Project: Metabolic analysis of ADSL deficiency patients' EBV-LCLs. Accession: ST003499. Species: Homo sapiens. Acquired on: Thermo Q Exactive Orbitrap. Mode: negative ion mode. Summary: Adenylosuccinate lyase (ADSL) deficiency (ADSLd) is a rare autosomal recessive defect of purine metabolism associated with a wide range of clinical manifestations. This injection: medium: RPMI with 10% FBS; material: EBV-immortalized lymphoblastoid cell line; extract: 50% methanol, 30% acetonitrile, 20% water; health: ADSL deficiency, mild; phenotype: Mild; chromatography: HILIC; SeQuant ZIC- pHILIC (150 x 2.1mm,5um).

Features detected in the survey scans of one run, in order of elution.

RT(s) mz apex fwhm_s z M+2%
739 251.148 5.8e4 34 - -
739 226.996 5.6e4 9 - -
741 96.966 2.7e5 11 - -
741 298.963 2.6e5 32 - -
741 201.990 1.8e5 63 - -
741 608.837 9.3e4 15 - -
741 534.805 8.6e4 14 - -
741 303.013 5.9e4 10 - -
741 139.007 5.7e4 28 - -
742 364.945 1.2e5 11 - -
742 352.891 1.1e5 24 - -
742 330.871 7.4e4 15 - -
742 168.050 7.4e4 10 - -
742 266.741 6.0e4 19 - -
742 135.945 5.4e4 20 - -
742 214.833 5.2e4 6 - -
743 338.989 1.9e5 10 - -
743 198.899 1.2e5 32 - -
743 221.150 8.4e4 68 - -
743 394.847 8.2e4 11 - -
743 149.061 6.5e4 6 - -
743 176.926 6.3e4 11 - -
743 374.245 6.1e4 15 - -
743 150.980 6.1e4 6 - -
743 183.077 5.4e4 33 - -
743 153.056 4.9e4 23 - -
743 167.071 4.8e4 27 - -
743 112.999 4.8e4 6 - -
745 334.880 4.5e5 24 - -
745 241.012 2.7e5 11 - -
745 370.985 1.4e5 11 - -
745 236.903 1.3e5 33 - -
745 255.913 7.7e4 28 - -
745 145.014 5.0e4 20 - -
745 219.143 4.8e4 5 - -
746 268.916 2.0e5 14 - -
746 266.958 1.7e5 9 - -
746 125.900 1.7e5 43 - -
746 97.974 1.0e5 32 - -
746 535.037 9.6e4 11 - -
746 176.944 8.8e4 16 - -
746 178.940 8.3e4 23 - -
746 172.992 5.5e4 11 - -
746 276.895 5.0e4 13 - -
746 298.047 5.0e4 24 - -
747 432.857 1.0e5 8 - -
747 102.020 5.9e4 15 - -
747 194.974 4.9e4 10 - -
747 215.093 4.8e4 14 - -
748 216.981 3.3e5 43 - -
748 199.007 1.8e5 34 - -
748 272.924 6.8e4 21 - -
748 122.994 6.7e4 10 - -
748 164.957 6.3e4 16 - -
748 279.233 4.9e4 42 - -
750 282.020 2.2e5 10 - -
750 98.967 1.3e5 6 - -
751 289.033 2.6e5 11 - -
751 554.824 1.7e5 35 - -
751 587.030 1.6e5 9 - -
751 674.783 8.1e4 33 - -
751 750.778 7.0e4 8 - -
751 574.798 6.4e4 21 - -
751 782.985 5.3e4 6 - -
751 161.009 5.3e4 6 - -
751 267.160 4.9e4 11 - -
752 170.997 6.9e5 67 - -
752 178.884 4.0e5 34 - -
752 194.900 3.7e5 33 - -
752 434.865 2.4e5 42 - -
752 685.008 1.1e5 9 - -
752 387.093 9.7e4 9 - -
752 215.002 8.7e4 13 - -
752 179.884 7.6e4 11 - -
752 180.067 7.3e4 225 - -
752 95.976 6.3e4 10 - -
752 155.035 5.9e4 19 - -
753 170.102 5.9e4 11 - -
753 332.891 5.3e4 23 - -
753 252.169 4.9e4 16 - -
755 289.116 6.2e5 10 1 -
755 314.881 1.8e5 26 - -
755 202.982 1.1e5 42 - -
755 354.839 9.6e4 20 - -
755 92.996 6.6e4 16 - -
755 183.103 6.0e4 10 - -
755 194.997 5.0e4 21 - -
756 175.036 6.3e5 9 - -
756 132.030 3.3e5 10 - -
756 598.787 8.0e4 23 - -
756 256.910 6.3e4 10 - -
757 336.888 2.7e5 59 - -
757 223.029 8.1e4 44 - -
758 80.965 3.3e5 629 - -
760 115.040 4.5e5 26 - -
760 73.030 4.4e5 43 - -
760 362.051 3.5e5 13 - -
760 358.870 1.4e5 43 - -
760 141.056 6.3e4 113 - -
760 176.943 5.9e4 13 - -
760 144.030 5.2e4 38 - -
761 576.806 1.3e5 32 - -
761 352.851 1.2e5 18 - -
761 220.900 1.1e5 63 - -
762 274.873 4.4e5 21 - -
762 456.847 1.8e5 33 - -
762 275.872 7.3e4 16 - -
762 296.820 7.3e4 8 - -
762 115.051 5.1e4 38 - -
763 134.895 1.0e5 6 - -
763 319.044 9.1e4 14 - -
763 178.844 9.0e4 5 - -
763 150.971 7.7e4 13 - -
763 180.842 7.5e4 9 - -
763 500.811 6.3e4 32 - -
763 425.081 5.6e4 14 - -
765 317.099 5.9e4 6 - -
766 373.101 2.8e5 10 - -
766 238.911 2.5e5 72 - -
766 380.852 9.8e4 40 - -
766 478.829 9.1e4 42 - -
766 374.835 5.7e4 25 - -
766 141.019 5.1e4 38 - -
767 480.983 8.4e4 21 - -
767 357.000 7.9e4 10 - -
767 335.102 5.7e4 18 - -
768 96.977 2.6e5 15 - -
768 252.924 2.6e5 50 - -
768 149.009 9.4e4 15 - -
768 330.902 8.1e4 25 - -
770 141.067 8.4e4 178 - -
770 220.976 6.2e4 40 - -
770 219.209 5.5e4 30 - -
770 109.030 5.1e4 44 - -
771 88.040 3.9e5 62 - -
771 158.944 3.7e5 174 - -
771 125.900 1.6e5 9 - -
771 275.089 1.3e5 8 - -
771 338.067 1.0e5 10 - -
771 312.891 7.5e4 30 - -
771 254.876 6.3e4 61 - -
771 209.030 5.5e4 24 - -
771 198.023 5.0e4 21 - -
772 303.084 3.0e5 9 1 -
772 154.966 2.3e5 51 - -
772 184.958 1.0e5 10 - -
774 96.973 1.2e5 21 - -
774 234.914 1.0e5 47 - -
775 260.892 2.1e5 85 - -
775 424.978 7.3e4 14 - -
775 742.069 6.4e4 14 - -
775 262.963 5.5e4 9 - -
775 207.051 5.2e4 29 - -
776 96.960 4.9e5 9 - -
776 219.184 6.8e4 13 - -
776 309.507 6.2e4 8 - -
776 163.025 6.0e4 32 - -
776 201.040 5.2e4 63 - -
777 80.917 2.9e5 29 - -
777 96.977 2.3e5 10 - -
777 402.834 6.8e4 19 - -
777 219.142 5.0e4 44 - -
779 140.072 1.6e5 53 - -
779 125.900 1.3e5 5 - -
779 192.023 1.3e5 40 - -
779 219.186 9.0e4 21 - -
779 180.981 6.1e4 16 - -
780 272.884 6.0e5 139 - -
780 78.919 2.8e5 25 - -
780 350.861 8.0e4 9 - -
780 180.842 7.4e4 18 - -
780 178.844 6.7e4 15 - -
780 231.051 6.5e4 49 - -
780 194.902 5.8e4 5 - -
780 158.009 5.3e4 30 - -
780 169.051 5.0e4 20 - -
781 611.146 3.8e5 10 1 -
782 96.960 4.9e5 6 - -
782 289.068 3.2e5 9 - -
782 305.069 2.8e5 14 2 -
782 184.061 9.3e4 61 - -
782 271.058 9.1e4 9 - -
782 187.025 6.2e4 41 - -
782 217.072 5.8e4 47 - -
784 138.971 4.5e5 11 - -
784 263.475 1.8e5 28 - -
784 625.948 5.0e4 16 - -
785 236.024 4.3e5 10 - -
785 238.109 8.2e4 127 - -
785 193.035 6.5e4 40 - -
785 166.040 5.2e4 13 - -
785 603.966 4.8e4 15 - -
786 98.025 4.2e5 32 - -
786 527.956 3.4e5 28 1 23
786 175.061 2.1e5 83 - -
786 173.045 1.1e5 126 - -
786 219.164 1.0e5 99 - -
786 195.051 6.4e4 29 - -
786 197.082 5.4e4 35 - -
786 185.046 4.8e4 67 - -
